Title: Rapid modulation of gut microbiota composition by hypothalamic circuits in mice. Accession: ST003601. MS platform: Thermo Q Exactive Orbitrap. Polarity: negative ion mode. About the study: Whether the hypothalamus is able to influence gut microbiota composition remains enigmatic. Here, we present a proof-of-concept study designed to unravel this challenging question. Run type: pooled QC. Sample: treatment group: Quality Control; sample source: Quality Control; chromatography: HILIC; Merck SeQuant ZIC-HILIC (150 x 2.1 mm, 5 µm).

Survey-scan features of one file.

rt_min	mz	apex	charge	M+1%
5.10	302.046	7.9e4	-	-
5.10	110.026	7.4e4	-	-
5.10	126.032	6.8e4	-	-
5.10	151.015	6.5e4	-	-
5.10	714.510	5.6e4	1	48
5.15	257.053	3.9e5	-	-
5.15	187.004	3.1e5	-	-
5.15	197.032	2.1e5	-	-
5.15	664.303	1.8e5	-	-
5.15	108.021	1.1e5	-	-
5.15	189.001	9.4e4	-	-
5.15	265.019	9.2e4	-	-
5.15	278.969	8.2e4	-	-
5.15	362.103	7.0e4	-	-
5.15	65.998	6.7e4	-	-
5.15	158.047	6.2e4	-	-
5.15	106.006	5.6e4	-	-
5.15	437.268	5.2e4	-	-
5.15	228.052	5.1e4	-	-
5.15	229.013	5.0e4	-	-
5.15	175.062	2.7e4	-	-
5.21	132.993	7.9e5	-	-
5.21	468.333	1.9e5	-	-
5.21	91.991	1.5e5	-	-
5.21	162.032	4.9e4	-	-
5.21	144.031	3.8e4	-	-
5.26	188.094	7.5e4	-	-
5.26	183.057	5.8e4	-	-
5.26	155.047	5.6e4	-	-
5.26	182.923	5.0e4	-	-
5.32	85.030	1.3e5	-	-
5.32	236.053	7.5e4	-	-
5.37	230.998	4.0e5	-	-
5.37	163.062	1.8e5	-	-
5.37	160.045	1.2e5	-	-
5.37	366.985	1.1e5	-	-
5.37	447.134	6.7e4	-	-
5.37	73.971	3.3e4	-	-
5.42	138.861	3.4e4	-	-
5.42	155.875	2.2e4	-	-
5.48	514.317	5.3e5	-	-
5.48	145.015	5.1e5	-	-
5.48	182.998	2.5e5	-	-
5.48	180.992	5.8e4	-	-
5.48	180.034	2.5e4	-	-
5.53	239.997	6.4e4	-	-
5.53	707.317	6.1e4	-	-
5.58	168.982	1.6e5	-	-
5.58	71.795	2.9e4	-	-
5.64	91.002	6.1e5	-	-
5.64	350.128	4.3e4	-	-
5.64	183.010	3.4e4	-	-
5.69	217.084	3.7e4	-	-
5.69	304.236	3.5e4	-	-
5.75	514.222	1.3e5	-	-
5.80	128.574	5.3e5	-	-
5.80	515.319	3.1e5	-	-
5.80	473.146	1.8e5	-	-
5.80	128.825	1.4e5	-	-
5.80	408.090	9.5e4	-	-
5.80	271.128	8.1e4	-	-
5.85	357.080	7.3e5	-	-
5.85	556.332	1.8e5	-	-
5.85	547.293	8.8e4	-	-
5.85	375.276	3.9e4	-	-
5.85	91.022	3.9e4	-	-
5.85	158.058	3.3e4	-	-
5.91	144.925	2.3e5	-	-
5.91	91.027	1.4e5	-	-
5.91	100.935	1.2e5	-	-
5.91	325.239	4.0e4	-	-
5.91	79.957	3.7e4	-	-
5.91	156.068	3.2e4	-	-
5.96	286.003	4.7e5	-	-
5.96	128.071	2.9e5	-	-
5.96	92.011	4.7e4	-	-
5.96	134.051	3.3e4	-	-
6.02	453.305	4.4e4	-	-
6.02	122.001	3.3e4	-	-
6.07	183.005	8.9e4	-	-
6.07	72.993	6.9e4	-	-
6.07	140.011	4.5e4	-	-
6.07	121.031	4.4e4	-	-
6.07	137.000	3.8e4	-	-
6.13	266.063	7.4e5	-	-
6.13	80.975	6.7e5	-	-
6.13	239.044	5.1e5	-	-
6.13	175.026	5.0e5	-	-
6.13	528.263	4.3e5	-	-
6.13	134.866	4.2e5	-	-
6.13	149.046	3.4e5	-	-
6.13	173.058	3.2e5	-	-
6.13	147.031	2.5e5	-	-
6.13	231.932	2.5e5	-	-
6.13	498.289	2.4e5	1	33
6.13	169.052	2.3e5	-	-
6.13	136.864	2.3e5	-	-
6.13	71.014	2.2e5	-	-
6.13	155.000	1.9e5	-	-
6.13	83.025	1.6e5	-	-
6.13	143.000	1.4e5	-	-
6.13	204.034	1.3e5	-	-
6.13	124.956	1.2e5	-	-
6.13	325.041	1.2e5	-	-
6.13	96.010	9.6e4	-	-
6.13	119.036	8.9e4	-	-
6.13	137.037	6.9e4	-	-
6.13	177.042	6.7e4	-	-
6.13	103.005	6.6e4	-	-
6.13	178.978	5.8e4	-	-
6.13	138.032	5.5e4	-	-
6.13	138.021	5.2e4	-	-
6.13	174.013	5.1e4	-	-
6.13	140.987	5.0e4	-	-
6.13	126.021	4.9e4	-	-
6.13	163.062	4.8e4	-	-
6.13	182.925	4.5e4	-	-
6.13	191.995	4.4e4	-	-
6.13	116.908	4.3e4	-	-
6.13	187.099	4.1e4	-	-
6.13	136.053	3.8e4	-	-
6.13	159.067	3.4e4	-	-
6.13	73.971	3.2e4	-	-
6.13	229.088	2.9e4	-	-
6.13	96.961	2.9e4	-	-
6.18	247.094	8.1e5	-	-
6.18	91.028	1.5e5	-	-
6.18	191.020	1.1e5	-	-
6.18	170.944	8.2e4	-	-
6.18	139.005	6.1e4	-	-
6.18	92.975	4.8e4	-	-
6.18	138.861	4.4e4	-	-
6.18	131.073	4.4e4	-	-
6.18	110.001	3.7e4	-	-
6.18	114.021	2.7e4	-	-
6.23	199.039	6.6e5	-	-
6.23	555.274	5.4e5	1	31
6.23	762.388	4.2e5	1	36
6.23	706.313	2.8e5	1	34
6.23	226.057	2.3e5	-	-
6.23	201.036	2.0e5	-	-
6.23	337.039	8.6e4	-	-
6.23	85.005	3.5e4	-	-
6.23	325.185	3.2e4	-	-
6.23	368.281	2.4e4	-	-
6.29	91.991	8.6e4	-	-
6.29	91.014	5.0e4	-	-
6.29	244.094	4.4e4	-	-
6.29	84.944	2.6e4	-	-
6.34	507.273	2.5e5	1	30
6.34	229.006	1.3e5	-	-
6.34	509.288	8.4e4	-	-
6.34	403.307	3.7e4	-	-
6.34	423.275	3.5e4	-	-
6.40	433.236	9.6e4	-	-
6.40	453.285	3.9e4	-	-
6.45	528.299	5.3e5	-	-
6.45	704.298	5.2e5	-	-
6.45	128.574	4.5e5	-	-
6.45	774.547	3.5e5	1	52
6.45	216.099	1.7e5	-	-
6.45	539.123	1.4e5	-	-
6.45	128.825	1.2e5	-	-
6.45	748.531	1.2e5	1	36
6.45	514.597	9.8e4	-	-
6.45	183.005	5.5e4	-	-
6.45	778.578	4.9e4	-	-
6.45	187.109	3.1e4	-	-
6.51	746.514	4.6e5	1	52
6.51	750.548	2.8e5	1	45
6.51	92.975	3.3e4	-	-
6.56	189.005	5.8e5	-	-
6.56	722.515	4.8e5	1	44
6.56	508.222	3.4e5	-	-
6.56	161.010	2.4e5	-	-
6.56	168.982	2.1e5	-	-
6.56	222.081	9.2e4	-	-
6.62	790.542	4.8e5	-	-
6.62	762.511	4.0e5	-	-
6.62	764.526	3.5e5	-	-
6.62	885.552	3.1e5	1	48
6.62	776.560	8.6e4	-	-
6.62	144.031	3.3e4	-	-
6.68	738.509	8.0e5	1	40
6.68	857.522	2.1e5	1	54
6.68	447.093	1.9e5	-	-
6.68	182.983	1.3e5	-	-
6.68	752.560	5.0e4	-	-
6.68	160.063	3.0e4	-	-
6.73	740.524	5.3e5	-	-
6.73	139.008	2.7e5	-	-
6.73	80.966	2.4e5	-	-
6.79	714.510	8.1e5	1	43
6.90	833.520	7.6e5	1	42
6.90	61.988	7.6e5	-	-
6.90	861.552	4.4e5	1	47
6.90	514.605	1.9e5	-	-
6.90	496.271	1.8e5	-	-
6.90	514.370	1.7e5	-	-
6.90	128.700	1.1e5	-	-
6.90	270.745	4.6e4	-	-
6.90	185.094	3.5e4	-	-
6.90	71.795	3.2e4	-	-
6.95	515.320	7.9e5	-	-
6.95	128.825	3.5e5	-	-
6.95	287.612	3.0e5	-	-
6.95	513.975	2.7e5	-	-
6.95	271.127	1.2e5	-	-
6.95	79.956	7.4e4	-	-
6.95	79.955	6.2e4	-	-
7.01	144.925	7.2e4	-	-
7.06	528.262	7.6e5	-	-
7.06	706.314	5.4e5	1	38
7.06	723.480	2.3e5	-	-
7.06	248.080	2.0e5	-	-
7.06	91.991	1.5e5	-	-
7.06	409.236	1.1e5	-	-
7.06	218.050	1.0e5	-	-
7.11	85.030	6.7e5	-	-
7.11	208.986	4.6e5	-	-
7.11	71.014	4.3e5	-	-
7.11	124.956	8.8e4	-	-
7.11	766.542	6.3e4	-	-
7.11	90.987	3.5e4	-	-
7.17	281.051	7.3e5	-	-
7.17	318.963	6.6e5	-	-
7.17	305.013	6.3e5	-	-
7.17	135.972	3.5e5	-	-
7.17	320.960	3.4e5	-	-
7.17	297.046	3.3e5	-	-
7.17	210.984	3.3e5	-	-
7.17	66.010	2.4e5	-	-
7.17	230.998	2.2e5	-	-
7.17	83.014	2.0e5	-	-
7.17	61.986	1.4e5	-	-
7.17	263.041	1.2e5	-	-
7.17	337.041	1.1e5	-	-
7.17	133.010	1.1e5	-	-
7.17	437.267	7.8e4	-	-
7.17	162.984	7.5e4	-	-
7.17	366.985	3.6e4	-	-
7.17	155.047	3.0e4	-	-
7.22	221.031	5.3e5	-	-
7.22	178.816	4.9e5	-	-
7.22	182.982	2.6e5	-	-
7.22	168.015	2.1e5	-	-
7.22	90.981	2.1e5	-	-
7.22	340.224	8.3e4	-	-
7.22	293.176	5.1e4	-	-
7.22	435.252	4.7e4	-	-
7.22	153.032	4.7e4	-	-
7.22	150.993	4.1e4	-	-
7.22	158.011	4.1e4	-	-
7.22	115.041	3.9e4	-	-
7.22	134.037	3.8e4	-	-
7.22	253.145	3.4e4	-	-
7.22	244.986	2.9e4	-	-
7.28	810.531	6.7e5	1	45
7.28	222.765	6.3e5	-	-
7.28	834.529	4.0e5	1	49
7.28	430.011	3.7e5	-	-
7.28	176.818	3.3e5	-	-
7.28	252.935	1.8e5	-	-
7.28	300.009	1.0e5	-	-
7.28	302.007	9.2e4	-	-
7.28	121.031	8.5e4	-	-
7.28	177.042	6.2e4	-	-
7.28	80.915	6.1e4	-	-
7.28	439.293	5.7e4	-	-
7.28	136.053	5.2e4	-	-
7.33	230.988	8.0e5	-	-
7.33	254.951	5.9e5	-	-
7.33	124.926	5.5e5	-	-
7.33	256.949	5.4e5	-	-
7.33	126.924	5.3e5	-	-
7.33	187.039	2.9e5	-	-
7.33	328.224	2.4e5	-	-
7.33	241.980	1.6e5	-	-
7.33	287.611	1.3e5	-	-
7.33	418.028	9.5e4	-	-
7.33	137.026	6.0e4	-	-
7.33	173.083	5.2e4	-	-
7.33	162.024	3.3e4	-	-
7.39	303.050	8.1e5	-	-
7.39	331.034	6.6e5	-	-
7.39	305.047	2.8e5	-	-
7.39	297.127	1.9e5	-	-
7.39	193.036	7.1e4	-	-
7.39	78.917	5.0e4	-	-
7.39	311.168	4.7e4	-	-
7.39	183.055	4.2e4	-	-
7.39	156.068	3.9e4	-	-
7.44	503.178	3.6e5	-	-
7.44	205.036	1.3e5	-	-
7.44	172.026	1.2e5	-	-
7.44	126.906	1.2e5	-	-
7.44	190.055	1.2e5	-	-
7.44	152.988	1.2e5	-	-
7.44	121.006	9.1e4	-	-
7.44	222.027	8.6e4	-	-
7.44	161.010	8.6e4	-	-
7.44	90.990	4.6e4	-	-
7.44	156.032	4.5e4	-	-
7.44	199.073	3.8e4	-	-
7.44	139.016	3.6e4	-	-
7.44	220.963	3.5e4	-	-
7.50	195.052	8.2e5	1	7
7.50	283.078	7.8e5	1	7
7.50	68.996	6.9e5	-	-
7.50	80.966	6.2e5	-	-
7.50	266.088	6.1e5	-	-
7.50	155.000	4.1e5	-	-
7.50	82.972	3.8e5	-	-
7.50	73.030	3.1e5	-	-
7.50	256.059	2.8e5	-	-
7.50	160.045	2.7e5	-	-
7.50	154.016	1.6e5	-	-
7.50	146.047	1.5e5	-	-
7.50	103.005	1.3e5	-	-
7.50	172.099	1.3e5	-	-
7.50	197.013	7.8e4	-	-
7.50	160.063	7.7e4	-	-
7.50	137.037	7.7e4	-	-
7.50	131.073	6.9e4	-	-
7.50	124.016	6.8e4	-	-
7.50	84.010	6.8e4	-	-
7.50	166.016	5.8e4	-	-
7.50	403.307	5.2e4	-	-
7.50	136.016	4.2e4	-	-
7.50	110.026	3.6e4	-	-
7.55	236.005	8.1e5	-	-
7.55	111.021	7.4e5	1	6
7.55	325.108	7.0e5	-	-
7.55	86.000	6.8e5	-	-
7.55	207.995	3.8e5	-	-
7.55	277.065	3.6e5	-	-
7.55	318.963	3.4e5	-	-
7.55	208.986	3.1e5	-	-
7.55	149.046	3.0e5	-	-
7.55	182.983	2.5e5	-	-
7.55	131.036	2.0e5	-	-
7.55	320.960	2.0e5	-	-
7.55	297.046	1.7e5	-	-
7.55	96.010	1.5e5	-	-
7.55	213.007	1.3e5	-	-
7.55	150.036	1.1e5	-	-
7.55	138.032	1.0e5	-	-
7.55	183.005	8.7e4	-	-
7.55	144.993	8.1e4	-	-
7.55	109.042	7.5e4	-	-
7.55	178.052	7.0e4	-	-
7.55	118.905	7.0e4	-	-
7.55	272.026	6.5e4	-	-
7.55	218.104	6.3e4	-	-
7.55	313.238	6.1e4	-	-
7.55	173.058	5.8e4	-	-
7.55	185.023	5.4e4	-	-
7.55	84.944	5.3e4	-	-
7.55	383.047	5.0e4	-	-
7.55	88.005	4.8e4	-	-
7.55	128.019	4.2e4	-	-
7.55	63.505	4.1e4	-	-
7.55	85.005	3.7e4	-	-
7.55	182.924	3.7e4	-	-
7.55	265.148	3.4e4	-	-
7.55	187.110	3.0e4	-	-
7.60	225.008	5.6e5	-	-
7.60	325.041	4.4e5	1	15
7.60	187.039	4.3e5	-	-
7.60	620.295	3.5e5	-	-
7.60	214.058	3.1e5	-	-
7.60	169.052	3.0e5	-	-
7.60	83.026	2.3e5	-	-
7.60	279.233	1.8e5	-	-
7.60	130.931	1.4e5	-	-
7.60	399.276	1.4e5	1	39
7.60	189.036	1.3e5	-	-
7.60	138.021	9.9e4	-	-
7.60	242.052	9.5e4	-	-
7.60	113.001	9.4e4	-	-
7.60	134.001	9.3e4	-	-
7.60	72.993	9.1e4	-	-
7.60	232.932	8.2e4	-	-
7.60	159.067	7.8e4	-	-
7.60	325.238	7.4e4	-	-
7.60	82.947	7.3e4	-	-
7.60	227.006	6.9e4	-	-
7.60	162.840	6.7e4	-	-
7.60	375.275	6.4e4	-	-
7.60	117.057	5.7e4	-	-
7.60	352.924	5.4e4	-	-
7.60	89.027	5.3e4	-	-
7.60	142.983	5.2e4	-	-
7.60	289.068	4.9e4	-	-
7.60	168.982	4.5e4	-	-
7.60	79.956	4.3e4	-	-
7.60	137.000	4.2e4	-	-
7.60	162.895	4.1e4	-	-
7.60	84.991	4.0e4	-	-
7.60	129.937	3.6e4	-	-
